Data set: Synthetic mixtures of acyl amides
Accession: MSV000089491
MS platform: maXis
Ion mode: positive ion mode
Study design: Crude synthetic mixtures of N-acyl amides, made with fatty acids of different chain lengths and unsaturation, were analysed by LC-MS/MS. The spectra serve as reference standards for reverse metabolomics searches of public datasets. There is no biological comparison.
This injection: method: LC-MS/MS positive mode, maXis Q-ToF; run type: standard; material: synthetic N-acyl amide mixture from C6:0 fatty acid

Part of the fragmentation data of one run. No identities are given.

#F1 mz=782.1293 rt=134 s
m/z: 144.080 | I: 100.0 / m/z: 145.085 | I: 17.3 / m/z: 161.108 | I: 14.1 / m/z: 622.030 | I: 20.7

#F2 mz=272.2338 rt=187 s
m/z: 86.061 | I: 2.7 / m/z: 99.080 | I: 12.0 / m/z: 112.109 | I: 2.0 / m/z: 128.109 | I: 3.7 / m/z: 156.139 | I: 100.0 / m/z: 157.140 | I: 12.1 / m/z: 158.093 | I: 2.9 / m/z: 170.152 | I: 2.9 / m/z: 255.208 | I: 4.2 / m/z: 272.233 | I: 5.8

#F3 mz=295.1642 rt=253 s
m/z: 107.045 | I: 3.9 / m/z: 135.043 | I: 4.0 / m/z: 152.071 | I: 100.0 / m/z: 153.073 | I: 21.0 / m/z: 177.093 | I: 4.4 / m/z: 180.065 | I: 35.9 / m/z: 197.089 | I: 5.0 / m/z: 237.111 | I: 5.1

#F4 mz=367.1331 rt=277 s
m/z: 178.032 | I: 6.9 / m/z: 181.045 | I: 12.2 / m/z: 194.027 | I: 9.1 / m/z: 195.037 | I: 25.7 / m/z: 196.035 | I: 6.4 / m/z: 200.126 | I: 6.4 / m/z: 206.026 | I: 35.8 / m/z: 210.022 | I: 19.6 / m/z: 211.028 | I: 8.6 / m/z: 223.054 | I: 100.0 / m/z: 225.063 | I: 9.1 / m/z: 234.015 | I: 7.6 / m/z: 252.033 | I: 26.1 / m/z: 269.059 | I: 65.8

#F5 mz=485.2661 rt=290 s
m/z: 152.143 | I: 14.1 / m/z: 238.142 | I: 85.0 / m/z: 239.145 | I: 13.2 / m/z: 242.085 | I: 7.7 / m/z: 244.098 | I: 8.1 / m/z: 259.112 | I: 7.8 / m/z: 269.138 | I: 7.9 / m/z: 270.114 | I: 100.0 / m/z: 271.113 | I: 17.5 / m/z: 341.151 | I: 24.4 / m/z: 357.182 | I: 12.5 / m/z: 359.199 | I: 12.8 / m/z: 387.159 | I: 13.7 / m/z: 413.245 | I: 9.9

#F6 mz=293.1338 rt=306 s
m/z: 119.049 | I: 2.4 / m/z: 136.076 | I: 14.0 / m/z: 137.061 | I: 4.8 / m/z: 150.040 | I: 2.2 / m/z: 165.025 | I: 4.5 / m/z: 166.034 | I: 2.7 / m/z: 178.032 | I: 100.0 / m/z: 179.035 | I: 11.2 / m/z: 179.072 | I: 4.8 / m/z: 180.030 | I: 3.8 / m/z: 195.059 | I: 29.7 / m/z: 196.063 | I: 2.5

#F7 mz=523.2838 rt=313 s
m/z: 156.080 | I: 7.8 / m/z: 220.089 | I: 53.5 / m/z: 221.095 | I: 11.6 / m/z: 222.087 | I: 14.2 / m/z: 232.088 | I: 100.0 / m/z: 233.093 | I: 18.6 / m/z: 234.086 | I: 31.0 / m/z: 235.091 | I: 8.2 / m/z: 249.115 | I: 8.1 / m/z: 271.124 | I: 4.3 / m/z: 311.119 | I: 4.8 / m/z: 339.174 | I: 4.3 / m/z: 351.226 | I: 13.5 / m/z: 357.185 | I: 6.4

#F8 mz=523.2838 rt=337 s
m/z: 144.082 | I: 4.8 / m/z: 206.074 | I: 22.4 / m/z: 208.072 | I: 7.1 / m/z: 209.073 | I: 3.9 / m/z: 232.088 | I: 100.0 / m/z: 233.095 | I: 8.4 / m/z: 234.088 | I: 18.8 / m/z: 237.110 | I: 6.0 / m/z: 249.115 | I: 25.9 / m/z: 250.116 | I: 9.9 / m/z: 251.113 | I: 10.7 / m/z: 347.190 | I: 20.1 / m/z: 348.194 | I: 7.0 / m/z: 349.192 | I: 9.1

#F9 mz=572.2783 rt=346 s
m/z: 123.043 | I: 15.0 / m/z: 207.029 | I: 10.5 / m/z: 208.044 | I: 26.1 / m/z: 225.070 | I: 13.6 / m/z: 342.079 | I: 42.8 / m/z: 343.076 | I: 9.7 / m/z: 359.106 | I: 71.2 / m/z: 360.109 | I: 18.0 / m/z: 457.182 | I: 35.5 / m/z: 458.185 | I: 11.6 / m/z: 474.206 | I: 100.0 / m/z: 475.206 | I: 36.7 / m/z: 476.200 | I: 9.4 / m/z: 572.278 | I: 23.9

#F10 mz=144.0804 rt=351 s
m/z: 89.040 | I: 6.3 / m/z: 91.055 | I: 20.9 / m/z: 92.054 | I: 5.8 / m/z: 115.054 | I: 49.6 / m/z: 116.052 | I: 9.8 / m/z: 117.061 | I: 31.2 / m/z: 118.074 | I: 7.6 / m/z: 128.055 | I: 6.4 / m/z: 129.058 | I: 5.2 / m/z: 142.067 | I: 14.7 / m/z: 144.080 | I: 100.0

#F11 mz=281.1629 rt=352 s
m/z: 144.081 | I: 11.5 / m/z: 145.087 | I: 3.1 / m/z: 281.163 | I: 100.0

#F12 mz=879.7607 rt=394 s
m/z: 156.138 | I: 22.7 / m/z: 157.142 | I: 3.2 / m/z: 227.212 | I: 82.3 / m/z: 228.215 | I: 11.8 / m/z: 324.301 | I: 74.3 / m/z: 325.301 | I: 17.1 / m/z: 326.297 | I: 2.9 / m/z: 342.312 | I: 48.5 / m/z: 343.314 | I: 10.4 / m/z: 440.385 | I: 100.0 / m/z: 441.388 | I: 27.7 / m/z: 442.393 | I: 3.9 / m/z: 462.367 | I: 8.5 / m/z: 463.372 | I: 2.7

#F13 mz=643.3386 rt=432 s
m/z: 95.035 | I: 6.8 / m/z: 122.058 | I: 10.1 / m/z: 123.039 | I: 3.8 / m/z: 137.059 | I: 3.9 / m/z: 151.097 | I: 31.2 / m/z: 168.042 | I: 33.9 / m/z: 196.115 | I: 3.7 / m/z: 237.108 | I: 3.7 / m/z: 295.144 | I: 5.2 / m/z: 296.150 | I: 100.0 / m/z: 297.156 | I: 43.7 / m/z: 298.164 | I: 4.1 / m/z: 369.169 | I: 5.7 / m/z: 643.343 | I: 21.3

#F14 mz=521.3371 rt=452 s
m/z: 111.047 | I: 5.3 / m/z: 159.089 | I: 11.3 / m/z: 163.073 | I: 5.3 / m/z: 188.071 | I: 23.3 / m/z: 203.142 | I: 5.4 / m/z: 205.096 | I: 13.7 / m/z: 219.174 | I: 100.0 / m/z: 220.177 | I: 17.8 / m/z: 221.171 | I: 5.6 / m/z: 257.169 | I: 8.0 / m/z: 279.159 | I: 4.2 / m/z: 519.257 | I: 4.9

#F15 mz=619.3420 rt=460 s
m/z: 142.122 | I: 53.9 / m/z: 210.092 | I: 45.4 / m/z: 308.128 | I: 36.4 / m/z: 323.153 | I: 36.0 / m/z: 335.155 | I: 100.0 / m/z: 336.157 | I: 29.5 / m/z: 353.165 | I: 95.2 / m/z: 370.191 | I: 35.8 / m/z: 389.141 | I: 32.7 / m/z: 450.254 | I: 59.3 / m/z: 468.270 | I: 31.1 / m/z: 504.242 | I: 67.6 / m/z: 540.008 | I: 95.2 / m/z: 619.341 | I: 36.0

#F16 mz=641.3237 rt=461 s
m/z: 123.043 | I: 9.8 / m/z: 137.054 | I: 5.5 / m/z: 177.086 | I: 7.1 / m/z: 181.082 | I: 9.1 / m/z: 211.097 | I: 5.8 / m/z: 223.093 | I: 5.4 / m/z: 237.112 | I: 8.0 / m/z: 295.120 | I: 8.0 / m/z: 323.143 | I: 6.1 / m/z: 605.350 | I: 76.6 / m/z: 606.348 | I: 29.3 / m/z: 607.350 | I: 9.5 / m/z: 639.414 | I: 24.1 / m/z: 641.322 | I: 100.0

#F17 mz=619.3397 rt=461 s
m/z: 142.124 | I: 13.6 / m/z: 269.935 | I: 7.9 / m/z: 335.156 | I: 9.2 / m/z: 351.964 | I: 7.8 / m/z: 393.970 | I: 18.6 / m/z: 413.980 | I: 16.8 / m/z: 415.975 | I: 8.7 / m/z: 450.259 | I: 8.1 / m/z: 455.985 | I: 24.6 / m/z: 475.989 | I: 21.5 / m/z: 477.990 | I: 33.2 / m/z: 504.246 | I: 9.2 / m/z: 540.007 | I: 100.0 / m/z: 558.016 | I: 42.3

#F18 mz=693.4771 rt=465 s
m/z: 123.040 | I: 2.7 / m/z: 337.123 | I: 2.0 / m/z: 367.170 | I: 2.4 / m/z: 693.477 | I: 100.0

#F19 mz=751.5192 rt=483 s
m/z: 409.187 | I: 2.7 / m/z: 751.518 | I: 100.0

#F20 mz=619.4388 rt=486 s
m/z: 197.078 | I: 0.7 / m/z: 331.953 | I: 0.9 / m/z: 333.947 | I: 0.7 / m/z: 393.974 | I: 2.3 / m/z: 413.979 | I: 1.3 / m/z: 415.977 | I: 1.6 / m/z: 455.986 | I: 1.4 / m/z: 457.990 | I: 1.1 / m/z: 475.997 | I: 2.1 / m/z: 477.996 | I: 4.1 / m/z: 540.006 | I: 9.5 / m/z: 558.017 | I: 3.6 / m/z: 617.367 | I: 0.8 / m/z: 619.440 | I: 100.0

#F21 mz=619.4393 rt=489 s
m/z: 290.927 | I: 1.2 / m/z: 331.951 | I: 2.0 / m/z: 351.961 | I: 1.1 / m/z: 393.966 | I: 3.0 / m/z: 413.971 | I: 1.7 / m/z: 415.977 | I: 2.0 / m/z: 455.986 | I: 2.8 / m/z: 457.984 | I: 2.0 / m/z: 475.991 | I: 3.7 / m/z: 477.991 | I: 5.5 / m/z: 540.005 | I: 15.4 / m/z: 541.013 | I: 1.5 / m/z: 558.019 | I: 3.0 / m/z: 619.439 | I: 100.0

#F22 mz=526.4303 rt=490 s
m/z: 89.059 | I: 100.0 / m/z: 123.041 | I: 23.7 / m/z: 133.085 | I: 86.8 / m/z: 137.056 | I: 26.0 / m/z: 177.111 | I: 25.5 / m/z: 179.066 | I: 19.9 / m/z: 181.079 | I: 18.1 / m/z: 195.098 | I: 19.9 / m/z: 251.122 | I: 17.7 / m/z: 279.123 | I: 18.3 / m/z: 327.202 | I: 21.3

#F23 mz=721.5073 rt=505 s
m/z: 121.101 | I: 2.9 / m/z: 123.042 | I: 3.1 / m/z: 209.075 | I: 3.3 / m/z: 239.124 | I: 3.2 / m/z: 423.208 | I: 2.8 / m/z: 721.508 | I: 100.0

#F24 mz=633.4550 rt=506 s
m/z: 123.041 | I: 1.4 / m/z: 137.058 | I: 1.0 / m/z: 163.077 | I: 1.0 / m/z: 179.106 | I: 1.2 / m/z: 181.087 | I: 1.0 / m/z: 193.084 | I: 1.1 / m/z: 195.099 | I: 1.4 / m/z: 197.077 | I: 1.5 / m/z: 209.080 | I: 1.1 / m/z: 223.093 | I: 0.9 / m/z: 630.427 | I: 0.8 / m/z: 631.416 | I: 1.3 / m/z: 633.455 | I: 100.0

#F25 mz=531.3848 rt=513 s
m/z: 137.056 | I: 3.0 / m/z: 181.088 | I: 2.9 / m/z: 531.386 | I: 100.0

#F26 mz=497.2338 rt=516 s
m/z: 123.043 | I: 53.3 / m/z: 123.111 | I: 47.1 / m/z: 153.056 | I: 38.3 / m/z: 181.082 | I: 100.0 / m/z: 193.086 | I: 49.3 / m/z: 197.080 | I: 52.9 / m/z: 209.081 | I: 37.5 / m/z: 211.092 | I: 42.3 / m/z: 237.114 | I: 41.4 / m/z: 239.089 | I: 42.7 / m/z: 251.127 | I: 65.6 / m/z: 295.113 | I: 39.2 / m/z: 307.154 | I: 37.5 / m/z: 495.265 | I: 36.6

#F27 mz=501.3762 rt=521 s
m/z: 123.039 | I: 5.4 / m/z: 123.080 | I: 3.9 / m/z: 137.059 | I: 3.8 / m/z: 181.083 | I: 4.7 / m/z: 195.099 | I: 5.3 / m/z: 401.264 | I: 2.8 / m/z: 499.259 | I: 5.3 / m/z: 501.375 | I: 100.0

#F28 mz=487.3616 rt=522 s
m/z: 123.041 | I: 8.4 / m/z: 135.080 | I: 3.1 / m/z: 209.078 | I: 3.4 / m/z: 223.093 | I: 3.1 / m/z: 431.345 | I: 4.7 / m/z: 485.327 | I: 3.5 / m/z: 487.361 | I: 100.0

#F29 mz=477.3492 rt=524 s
m/z: 125.098 | I: 3.2 / m/z: 144.081 | I: 18.4 / m/z: 145.080 | I: 4.7 / m/z: 161.109 | I: 7.7 / m/z: 203.142 | I: 3.3 / m/z: 219.175 | I: 100.0 / m/z: 220.179 | I: 14.8 / m/z: 249.111 | I: 3.3 / m/z: 251.050 | I: 3.7 / m/z: 259.181 | I: 9.7 / m/z: 260.187 | I: 4.9 / m/z: 363.172 | I: 4.9 / m/z: 474.338 | I: 3.1 / m/z: 477.349 | I: 3.1

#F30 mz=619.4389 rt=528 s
m/z: 165.093 | I: 5.7 / m/z: 197.078 | I: 6.1 / m/z: 291.945 | I: 5.8 / m/z: 393.970 | I: 12.3 / m/z: 413.980 | I: 9.0 / m/z: 415.970 | I: 13.6 / m/z: 455.991 | I: 10.4 / m/z: 457.987 | I: 6.9 / m/z: 475.995 | I: 18.1 / m/z: 477.989 | I: 32.3 / m/z: 540.004 | I: 99.1 / m/z: 558.009 | I: 22.5 / m/z: 617.449 | I: 10.2 / m/z: 619.441 | I: 100.0

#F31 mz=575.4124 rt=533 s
m/z: 123.041 | I: 5.4 / m/z: 137.059 | I: 5.0 / m/z: 155.106 | I: 2.5 / m/z: 195.099 | I: 3.2 / m/z: 197.080 | I: 2.5 / m/z: 267.120 | I: 3.1 / m/z: 295.156 | I: 3.0 / m/z: 329.155 | I: 2.5 / m/z: 335.217 | I: 3.8 / m/z: 573.248 | I: 3.4 / m/z: 573.297 | I: 2.8 / m/z: 573.404 | I: 5.7 / m/z: 575.413 | I: 100.0

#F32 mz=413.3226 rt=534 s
m/z: 121.062 | I: 9.3 / m/z: 123.039 | I: 6.6 / m/z: 123.083 | I: 6.1 / m/z: 137.063 | I: 6.7 / m/z: 147.119 | I: 6.9 / m/z: 179.069 | I: 5.8 / m/z: 209.076 | I: 15.9 / m/z: 413.324 | I: 100.0

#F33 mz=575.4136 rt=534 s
m/z: 123.040 | I: 6.4 / m/z: 139.075 | I: 3.0 / m/z: 197.075 | I: 5.3 / m/z: 235.133 | I: 3.1 / m/z: 305.138 | I: 3.1 / m/z: 347.253 | I: 3.1 / m/z: 389.311 | I: 3.4 / m/z: 573.393 | I: 14.1 / m/z: 575.413 | I: 100.0

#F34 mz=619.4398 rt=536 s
m/z: 311.150 | I: 6.0 / m/z: 323.145 | I: 6.0 / m/z: 331.955 | I: 6.2 / m/z: 393.968 | I: 12.3 / m/z: 413.978 | I: 9.6 / m/z: 415.972 | I: 7.1 / m/z: 455.989 | I: 11.2 / m/z: 475.991 | I: 19.1 / m/z: 477.990 | I: 30.8 / m/z: 489.359 | I: 5.7 / m/z: 540.006 | I: 73.6 / m/z: 558.020 | I: 13.6 / m/z: 617.417 | I: 10.2 / m/z: 619.442 | I: 100.0

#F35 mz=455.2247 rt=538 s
m/z: 113.059 | I: 46.9 / m/z: 123.041 | I: 100.0 / m/z: 123.081 | I: 40.3 / m/z: 137.056 | I: 51.0 / m/z: 179.105 | I: 39.1 / m/z: 181.084 | I: 67.5 / m/z: 197.079 | I: 73.7 / m/z: 207.103 | I: 37.9 / m/z: 209.079 | I: 53.9 / m/z: 223.089 | I: 38.7 / m/z: 295.148 | I: 42.0 / m/z: 323.147 | I: 39.9 / m/z: 453.209 | I: 52.2

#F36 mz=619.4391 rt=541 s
m/z: 137.059 | I: 6.6 / m/z: 197.079 | I: 8.3 / m/z: 209.081 | I: 6.7 / m/z: 331.954 | I: 8.1 / m/z: 393.970 | I: 17.1 / m/z: 413.976 | I: 7.0 / m/z: 455.986 | I: 11.9 / m/z: 475.992 | I: 12.4 / m/z: 477.989 | I: 24.2 / m/z: 540.007 | I: 73.5 / m/z: 558.013 | I: 35.0 / m/z: 617.429 | I: 13.1 / m/z: 617.475 | I: 7.7 / m/z: 619.442 | I: 100.0

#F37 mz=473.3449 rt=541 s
m/z: 123.041 | I: 10.5 / m/z: 139.073 | I: 9.2 / m/z: 195.099 | I: 4.4 / m/z: 197.078 | I: 4.6 / m/z: 209.077 | I: 6.0 / m/z: 237.111 | I: 4.7 / m/z: 283.117 | I: 5.2 / m/z: 471.283 | I: 5.4 / m/z: 473.348 | I: 100.0

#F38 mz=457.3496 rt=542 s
m/z: 109.102 | I: 3.7 / m/z: 123.040 | I: 11.3 / m/z: 123.115 | I: 3.8 / m/z: 137.058 | I: 3.7 / m/z: 179.072 | I: 5.2 / m/z: 181.083 | I: 6.9 / m/z: 183.060 | I: 3.5 / m/z: 195.100 | I: 7.1 / m/z: 207.062 | I: 3.4 / m/z: 209.080 | I: 3.9 / m/z: 265.144 | I: 4.6 / m/z: 269.134 | I: 3.6 / m/z: 457.349 | I: 100.0

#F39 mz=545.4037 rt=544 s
m/z: 123.042 | I: 7.8 / m/z: 123.079 | I: 4.8 / m/z: 181.084 | I: 3.3 / m/z: 197.078 | I: 4.3 / m/z: 209.082 | I: 6.4 / m/z: 223.094 | I: 3.5 / m/z: 253.112 | I: 3.8 / m/z: 255.119 | I: 3.2 / m/z: 382.201 | I: 4.1 / m/z: 487.389 | I: 3.4 / m/z: 543.339 | I: 3.3 / m/z: 543.399 | I: 6.4 / m/z: 545.400 | I: 100.0

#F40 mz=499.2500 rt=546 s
m/z: 121.099 | I: 60.6 / m/z: 123.040 | I: 100.0 / m/z: 137.058 | I: 39.4 / m/z: 153.056 | I: 62.3 / m/z: 181.085 | I: 94.7 / m/z: 195.098 | I: 49.2 / m/z: 197.081 | I: 41.4 / m/z: 223.094 | I: 59.0 / m/z: 251.121 | I: 41.8 / m/z: 253.143 | I: 48.4 / m/z: 255.117 | I: 40.2 / m/z: 295.147 | I: 59.8 / m/z: 309.134 | I: 41.0 / m/z: 497.236 | I: 54.1

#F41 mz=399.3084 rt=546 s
m/z: 137.058 | I: 4.9 / m/z: 177.129 | I: 4.1 / m/z: 179.065 | I: 7.7 / m/z: 181.080 | I: 5.2 / m/z: 209.078 | I: 4.9 / m/z: 237.112 | I: 4.5 / m/z: 267.125 | I: 4.9 / m/z: 397.292 | I: 10.6 / m/z: 399.308 | I: 100.0

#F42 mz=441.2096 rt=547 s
m/z: 123.042 | I: 100.0 / m/z: 123.081 | I: 67.3 / m/z: 137.060 | I: 49.8 / m/z: 156.139 | I: 45.3 / m/z: 177.089 | I: 48.0 / m/z: 181.085 | I: 85.7 / m/z: 183.063 | I: 61.9 / m/z: 195.102 | I: 80.3 / m/z: 197.079 | I: 40.8 / m/z: 207.097 | I: 41.7 / m/z: 209.078 | I: 60.1 / m/z: 225.073 | I: 38.6 / m/z: 237.106 | I: 56.5 / m/z: 441.207 | I: 40.4

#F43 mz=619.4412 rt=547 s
m/z: 197.078 | I: 9.7 / m/z: 331.951 | I: 11.5 / m/z: 351.966 | I: 10.5 / m/z: 393.972 | I: 19.2 / m/z: 413.976 | I: 9.9 / m/z: 415.964 | I: 7.1 / m/z: 455.989 | I: 12.2 / m/z: 475.994 | I: 11.3 / m/z: 477.989 | I: 27.7 / m/z: 540.004 | I: 69.5 / m/z: 541.013 | I: 8.3 / m/z: 558.014 | I: 27.8 / m/z: 617.437 | I: 12.1 / m/z: 619.438 | I: 100.0

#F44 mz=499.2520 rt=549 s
m/z: 121.062 | I: 87.5 / m/z: 123.041 | I: 100.0 / m/z: 124.051 | I: 54.8 / m/z: 137.057 | I: 44.8 / m/z: 139.078 | I: 50.6 / m/z: 165.091 | I: 45.6 / m/z: 179.067 | I: 40.6 / m/z: 181.079 | I: 86.2 / m/z: 193.087 | I: 54.4 / m/z: 221.115 | I: 40.6 / m/z: 237.108 | I: 58.2 / m/z: 283.114 | I: 52.7 / m/z: 381.292 | I: 54.4 / m/z: 497.271 | I: 47.3

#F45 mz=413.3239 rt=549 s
m/z: 123.043 | I: 8.2 / m/z: 179.065 | I: 8.2 / m/z: 197.078 | I: 5.3 / m/z: 209.076 | I: 6.7 / m/z: 223.099 | I: 6.9 / m/z: 237.108 | I: 5.8 / m/z: 255.119 | I: 8.0 / m/z: 337.203 | I: 5.8 / m/z: 413.324 | I: 100.0

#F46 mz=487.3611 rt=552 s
m/z: 83.047 | I: 2.2 / m/z: 123.042 | I: 3.3 / m/z: 179.070 | I: 4.0 / m/z: 191.069 | I: 3.0 / m/z: 193.085 | I: 2.6 / m/z: 209.080 | I: 4.0 / m/z: 223.092 | I: 2.9 / m/z: 237.115 | I: 3.0 / m/z: 311.144 | I: 2.2 / m/z: 319.148 | I: 2.3 / m/z: 341.162 | I: 2.2 / m/z: 487.361 | I: 100.0

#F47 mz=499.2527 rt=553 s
m/z: 119.087 | I: 39.4 / m/z: 123.042 | I: 100.0 / m/z: 123.078 | I: 26.5 / m/z: 153.055 | I: 39.4 / m/z: 181.081 | I: 40.4 / m/z: 195.099 | I: 85.8 / m/z: 197.076 | I: 29.1 / m/z: 209.075 | I: 32.4 / m/z: 223.098 | I: 26.5 / m/z: 235.129 | I: 29.8 / m/z: 237.109 | I: 34.8 / m/z: 251.123 | I: 38.7 / m/z: 497.254 | I: 38.7 / m/z: 497.365 | I: 26.2

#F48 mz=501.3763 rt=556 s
m/z: 123.041 | I: 6.7 / m/z: 177.087 | I: 4.6 / m/z: 181.085 | I: 7.7 / m/z: 195.102 | I: 3.0 / m/z: 235.129 | I: 8.2 / m/z: 253.103 | I: 4.1 / m/z: 267.122 | I: 3.0 / m/z: 445.362 | I: 8.9 / m/z: 499.370 | I: 3.7 / m/z: 501.380 | I: 100.0

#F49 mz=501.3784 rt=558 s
m/z: 95.085 | I: 2.7 / m/z: 123.043 | I: 7.2 / m/z: 179.067 | I: 2.8 / m/z: 181.082 | I: 3.9 / m/z: 197.081 | I: 2.7 / m/z: 209.078 | I: 2.8 / m/z: 223.101 | I: 3.5 / m/z: 237.111 | I: 5.4 / m/z: 255.120 | I: 3.2 / m/z: 297.165 | I: 2.8 / m/z: 445.352 | I: 4.1 / m/z: 499.248 | I: 2.9 / m/z: 499.365 | I: 9.6 / m/z: 501.377 | I: 100.0

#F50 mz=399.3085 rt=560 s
m/z: 123.041 | I: 9.3 / m/z: 123.081 | I: 4.1 / m/z: 153.053 | I: 5.9 / m/z: 197.078 | I: 4.3 / m/z: 205.081 | I: 5.0 / m/z: 207.101 | I: 3.8 / m/z: 209.078 | I: 3.8 / m/z: 253.103 | I: 3.8 / m/z: 397.295 | I: 4.9 / m/z: 399.309 | I: 100.0

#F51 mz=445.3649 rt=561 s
m/z: 97.066 | I: 3.1 / m/z: 123.041 | I: 2.4 / m/z: 137.064 | I: 2.6 / m/z: 139.076 | I: 2.7 / m/z: 443.336 | I: 100.0 / m/z: 445.365 | I: 73.3

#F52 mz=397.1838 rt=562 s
m/z: 111.080 | I: 40.9 / m/z: 123.043 | I: 66.4 / m/z: 159.121 | I: 41.8 / m/z: 165.048 | I: 45.0 / m/z: 179.070 | I: 64.1 / m/z: 179.103 | I: 42.7 / m/z: 181.086 | I: 42.3 / m/z: 207.100 | I: 46.4 / m/z: 209.079 | I: 100.0 / m/z: 223.093 | I: 82.3 / m/z: 237.107 | I: 37.3 / m/z: 267.117 | I: 48.6 / m/z: 283.115 | I: 36.8 / m/z: 395.168 | I: 49.5

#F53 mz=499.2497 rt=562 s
m/z: 123.043 | I: 100.0 / m/z: 137.057 | I: 77.7 / m/z: 165.052 | I: 53.9 / m/z: 179.068 | I: 50.6 / m/z: 181.086 | I: 41.4 / m/z: 193.084 | I: 43.5 / m/z: 197.082 | I: 60.1 / m/z: 209.080 | I: 45.2 / m/z: 235.131 | I: 38.7 / m/z: 237.112 | I: 61.9 / m/z: 267.123 | I: 35.4 / m/z: 279.160 | I: 39.6 / m/z: 497.272 | I: 32.7 / m/z: 499.247 | I: 42.6

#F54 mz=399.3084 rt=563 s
m/z: 81.072 | I: 6.0 / m/z: 109.102 | I: 4.0 / m/z: 121.061 | I: 5.0 / m/z: 123.042 | I: 10.1 / m/z: 137.056 | I: 4.3 / m/z: 181.085 | I: 8.6 / m/z: 191.067 | I: 4.3 / m/z: 197.079 | I: 5.3 / m/z: 209.078 | I: 9.9 / m/z: 223.093 | I: 5.3 / m/z: 237.113 | I: 7.0 / m/z: 240.232 | I: 4.5 / m/z: 397.186 | I: 4.8 / m/z: 399.308 | I: 100.0

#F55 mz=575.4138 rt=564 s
m/z: 123.041 | I: 5.0 / m/z: 137.057 | I: 4.7 / m/z: 165.047 | I: 2.2 / m/z: 181.083 | I: 2.8 / m/z: 193.083 | I: 3.6 / m/z: 195.102 | I: 2.3 / m/z: 197.079 | I: 4.6 / m/z: 237.113 | I: 2.9 / m/z: 313.164 | I: 2.7 / m/z: 325.129 | I: 2.3 / m/z: 385.190 | I: 2.5 / m/z: 573.264 | I: 2.3 / m/z: 573.453 | I: 10.3 / m/z: 575.415 | I: 100.0

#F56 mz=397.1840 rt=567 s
m/z: 123.043 | I: 100.0 / m/z: 161.094 | I: 39.0 / m/z: 181.080 | I: 41.7 / m/z: 195.062 | I: 46.3 / m/z: 209.081 | I: 98.6 / m/z: 237.104 | I: 54.2 / m/z: 267.124 | I: 54.6 / m/z: 337.165 | I: 38.1 / m/z: 394.231 | I: 35.8 / m/z: 395.181 | I: 36.2

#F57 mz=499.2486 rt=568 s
m/z: 121.061 | I: 33.3 / m/z: 123.043 | I: 100.0 / m/z: 137.057 | I: 30.2 / m/z: 179.067 | I: 43.5 / m/z: 181.086 | I: 54.7 / m/z: 193.086 | I: 38.9 / m/z: 195.103 | I: 40.7 / m/z: 209.079 | I: 45.0 / m/z: 223.092 | I: 27.4 / m/z: 235.133 | I: 26.3 / m/z: 237.111 | I: 32.5 / m/z: 249.112 | I: 27.1 / m/z: 251.126 | I: 31.5 / m/z: 253.141 | I: 43.5

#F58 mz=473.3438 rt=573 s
m/z: 123.042 | I: 7.1 / m/z: 137.058 | I: 5.2 / m/z: 177.093 | I: 3.1 / m/z: 181.084 | I: 3.1 / m/z: 193.085 | I: 3.3 / m/z: 197.079 | I: 3.5 / m/z: 275.120 | I: 3.0 / m/z: 313.127 | I: 3.3 / m/z: 470.368 | I: 3.4 / m/z: 471.345 | I: 4.9 / m/z: 473.344 | I: 100.0

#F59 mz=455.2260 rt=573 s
m/z: 123.042 | I: 100.0 / m/z: 137.059 | I: 41.5 / m/z: 139.073 | I: 49.7 / m/z: 181.084 | I: 32.1 / m/z: 193.084 | I: 46.8 / m/z: 197.077 | I: 60.9 / m/z: 209.079 | I: 57.1 / m/z: 235.131 | I: 38.8 / m/z: 237.112 | I: 26.2 / m/z: 255.121 | I: 41.2 / m/z: 291.160 | I: 27.6 / m/z: 293.140 | I: 37.9 / m/z: 325.124 | I: 27.1 / m/z: 453.240 | I: 36.5

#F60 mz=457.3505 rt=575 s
m/z: 121.064 | I: 4.8 / m/z: 123.041 | I: 3.6 / m/z: 137.058 | I: 3.3 / m/z: 177.089 | I: 4.1 / m/z: 183.062 | I: 3.7 / m/z: 193.087 | I: 3.2 / m/z: 197.082 | I: 3.3 / m/z: 209.078 | I: 3.6 / m/z: 211.093 | I: 4.4 / m/z: 253.141 | I: 3.1 / m/z: 255.118 | I: 4.0 / m/z: 267.125 | I: 3.8 / m/z: 455.330 | I: 3.8 / m/z: 457.351 | I: 100.0
